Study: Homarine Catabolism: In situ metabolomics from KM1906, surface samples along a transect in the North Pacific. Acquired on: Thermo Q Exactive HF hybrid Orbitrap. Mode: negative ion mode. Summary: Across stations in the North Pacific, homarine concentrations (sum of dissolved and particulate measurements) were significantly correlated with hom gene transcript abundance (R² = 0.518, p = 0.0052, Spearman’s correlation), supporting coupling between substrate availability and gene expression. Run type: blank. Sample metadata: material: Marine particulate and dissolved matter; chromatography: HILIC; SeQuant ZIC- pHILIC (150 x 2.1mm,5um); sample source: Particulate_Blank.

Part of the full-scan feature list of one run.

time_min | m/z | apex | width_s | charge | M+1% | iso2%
5.43 | 268.946 | 5.2e4 | 14 | - | - | -
5.45 | 185.154 | 5.9e4 | 13 | - | - | -
5.45 | 233.924 | 5.3e4 | 5 | - | - | -
5.46 | 184.937 | 6.1e4 | 19 | - | - | -
5.46 | 346.923 | 5.9e4 | 8 | - | - | -
5.49 | 75.993 | 4.4e4 | 13 | - | - | -
5.51 | 134.035 | 7.7e4 | 9 | - | - | -
5.51 | 81.045 | 7.3e4 | 12 | - | - | -
5.51 | 93.017 | 4.7e4 | 20 | - | - | -
5.52 | 74.992 | 2.5e5 | 4 | - | - | -
5.52 | 212.017 | 1.1e5 | 13 | - | - | -
5.52 | 91.039 | 8.8e4 | 24 | - | - | -
5.52 | 298.914 | 6.3e4 | 12 | - | - | -
5.54 | 138.940 | 5.3e4 | 23 | - | - | -
5.54 | 100.039 | 5.0e4 | 6 | - | - | -
5.54 | 124.049 | 3.8e4 | 13 | - | - | -
5.55 | 248.080 | 8.2e4 | 18 | - | - | -
5.55 | 123.980 | 3.6e4 | 14 | - | - | -
5.57 | 227.057 | 4.3e4 | 11 | - | - | -
5.57 | 88.003 | 3.6e4 | 7 | - | - | -
5.58 | 92.024 | 1.2e5 | 8 | - | - | -
5.58 | 197.049 | 1.1e5 | 31 | - | - | -
5.58 | 99.019 | 5.3e4 | 17 | - | - | -
5.60 | 95.983 | 1.2e5 | 30 | - | - | -
5.61 | 98.955 | 4.2e4 | 6 | - | - | -
5.63 | 118.040 | 6.4e4 | 15 | - | - | -
5.63 | 168.989 | 4.9e4 | 8 | - | - | -
5.64 | 95.068 | 1.1e5 | 23 | - | - | -
5.64 | 227.079 | 8.3e4 | 14 | - | - | -
5.66 | 265.148 | 7.7e4 | 70 | - | - | -
5.66 | 94.062 | 5.4e4 | 6 | - | - | -
5.67 | 143.107 | 2.8e5 | 290 | - | - | -
5.67 | 61.998 | 1.6e5 | 68 | - | - | -
5.67 | 120.056 | 1.0e5 | 18 | - | - | -
5.67 | 134.035 | 9.7e4 | 7 | - | - | -
5.67 | 121.051 | 8.2e4 | 12 | - | - | -
5.67 | 163.061 | 6.8e4 | 14 | - | - | -
5.67 | 215.083 | 6.8e4 | 22 | - | - | -
5.69 | 61.017 | 1.7e5 | 4 | - | - | -
5.69 | 128.034 | 5.9e4 | 27 | - | - | -
5.69 | 117.928 | 5.8e4 | 36 | - | - | -
5.69 | 103.039 | 5.1e4 | 14 | - | - | -
5.69 | 185.154 | 4.8e4 | 7 | - | - | -
5.72 | 212.018 | 1.1e5 | 19 | - | - | -
5.72 | 79.956 | 6.3e4 | 40 | - | - | -
5.73 | 100.039 | 4.6e4 | 9 | - | - | -
5.75 | 74.993 | 2.7e5 | 18 | - | - | -
5.75 | 114.935 | 2.1e5 | 8 | - | - | -
5.76 | 276.932 | 5.9e4 | 12 | - | - | -
5.78 | 65.997 | 6.2e4 | 30 | - | - | -
5.78 | 268.946 | 5.8e4 | 8 | - | - | -
5.78 | 114.019 | 4.8e4 | 24 | - | - | -
5.81 | 141.000 | 2.2e5 | 15 | - | - | -
5.81 | 61.017 | 1.9e5 | 7 | - | - | -
5.81 | 135.035 | 6.0e4 | 15 | - | - | -
5.81 | 151.039 | 5.7e4 | 9 | - | - | -
5.81 | 257.925 | 5.3e4 | 9 | - | - | -
5.82 | 65.013 | 9.7e4 | 8 | - | - | -
5.82 | 92.024 | 7.9e4 | 22 | - | - | -
5.82 | 227.078 | 7.0e4 | 6 | - | - | -
5.84 | 61.017 | 1.7e5 | 6 | - | - | -
5.84 | 95.024 | 6.7e4 | 35 | - | - | -
5.85 | 107.035 | 2.6e5 | 7 | - | - | -
5.85 | 171.066 | 9.8e4 | 28 | - | - | -
5.85 | 145.051 | 9.7e4 | 9 | - | - | -
5.85 | 105.045 | 7.5e4 | 31 | - | - | -
5.85 | 159.066 | 7.5e4 | 13 | - | - | -
5.90 | 474.286 | 7.9e4 | 44 | - | - | -
5.90 | 82.960 | 3.7e4 | 6 | - | - | -
5.91 | 195.905 | 8.7e4 | 22 | - | - | -
5.91 | 253.217 | 5.2e4 | 18 | - | - | -
5.91 | 94.996 | 3.7e4 | 8 | - | - | -
5.93 | 101.023 | 1.1e5 | 36 | - | - | -
5.93 | 184.937 | 7.2e4 | 32 | - | - | -
5.95 | 74.993 | 3.1e5 | 7 | - | - | -
5.95 | 138.940 | 5.3e4 | 12 | - | - | -
5.96 | 140.985 | 3.0e5 | 29 | - | - | -
5.96 | 227.074 | 1.0e5 | 10 | - | - | -
5.96 | 134.035 | 5.4e4 | 13 | - | - | -
5.98 | 336.327 | 2.6e5 | 243 | - | - | -
5.98 | 414.876 | 5.8e4 | 9 | - | - | -
5.98 | 63.961 | 4.7e4 | 12 | - | - | -
5.99 | 74.993 | 3.5e5 | 10 | - | - | -
5.99 | 114.935 | 2.2e5 | 12 | - | - | -
5.99 | 61.001 | 2.1e5 | 9 | - | - | -
5.99 | 215.083 | 5.1e4 | 5 | - | - | -
5.99 | 396.865 | 4.1e4 | 4 | - | - | -
6.04 | 292.192 | 7.7e4 | 51 | - | - | -
6.04 | 112.998 | 6.5e4 | 10 | - | - | -
6.05 | 212.016 | 1.1e5 | 10 | - | - | -
6.07 | 337.331 | 6.4e4 | 25 | - | - | -
6.08 | 265.157 | 4.6e4 | 20 | - | - | -
6.10 | 134.972 | 4.9e4 | 28 | - | - | -
6.10 | 63.961 | 4.9e4 | 16 | - | - | -
6.12 | 212.131 | 1.2e5 | 22 | - | - | -
6.12 | 96.008 | 1.0e5 | 65 | - | - | -
6.15 | 326.188 | 6.7e4 | 13 | - | - | -
6.15 | 234.921 | 5.7e4 | 8 | - | - | -
6.15 | 112.998 | 4.9e4 | 4 | - | - | -
6.16 | 114.935 | 2.1e5 | 4 | - | - | -
